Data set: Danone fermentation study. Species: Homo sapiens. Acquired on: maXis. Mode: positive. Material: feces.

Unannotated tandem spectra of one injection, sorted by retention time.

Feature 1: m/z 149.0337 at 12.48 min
87.0435;8,97.0070;8,105.0335;100,121.9661;12,132.0044;11

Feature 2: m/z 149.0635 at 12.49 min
93.0543;2,105.0318;29,130.0088;2,135.1047;6,137.0540;3,149.0597;100

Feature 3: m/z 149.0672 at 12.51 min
105.0329;100,106.0405;12,130.0268;16,135.1042;18

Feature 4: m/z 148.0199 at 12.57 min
105.0319;100,124.0256;35

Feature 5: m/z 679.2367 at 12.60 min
301.0551;5,315.0201;5,337.0402;5,337.1051;47,338.1084;7,339.1036;4,357.1061;4,365.1345;100,366.1338;19,367.1460;6

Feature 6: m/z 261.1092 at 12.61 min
105.0359;5,127.0544;9,127.1025;8,160.9876;4,183.0935;4,195.0503;9,223.9599;11,228.9757;6,261.1075;100

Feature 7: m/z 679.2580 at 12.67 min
77.0384;5,269.1143;5,337.0421;6,337.1058;56,338.1103;9,365.1361;100,366.1410;26,405.4257;6,544.8304;5,669.3158;5

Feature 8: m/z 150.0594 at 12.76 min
90.9479;11,95.0505;11,105.0332;100,120.0825;9,122.0236;10,131.9298;13,132.0005;10,135.1055;49

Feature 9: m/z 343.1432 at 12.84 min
105.0327;22,163.0750;100,164.0803;17,165.0828;4,197.0040;3,256.9422;4,267.0521;3,285.9009;5,288.8678;5,319.2296;4

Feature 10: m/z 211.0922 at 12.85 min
82.0277;8,105.0323;66,149.0565;100,150.0659;22,160.9929;8,169.1288;8,181.9926;11,186.9740;7,199.0483;7,199.0698;8

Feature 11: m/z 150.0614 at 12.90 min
105.0341;100,106.0330;9,116.0079;18,117.0524;7,119.0518;9,122.0180;8,132.0007;18,134.0937;16,135.1048;42,150.0630;44

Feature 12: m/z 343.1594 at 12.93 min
105.0337;22,106.0389;4,149.0628;7,163.0750;100,164.0789;20,171.0665;5,267.0668;6,293.3615;5,302.9406;4,308.9046;5

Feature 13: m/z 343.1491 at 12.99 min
105.0339;55,119.0886;7,119.9940;7,150.0376;8,163.0763;100,164.0803;15,200.9799;11,242.9146;9,258.0103;7,286.9752;7

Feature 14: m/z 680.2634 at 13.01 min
179.0031;3,277.0715;4,337.0638;6,337.1069;43,338.1100;4,365.1378;100,366.1040;5,366.1378;25,424.8074;4,448.8228;4
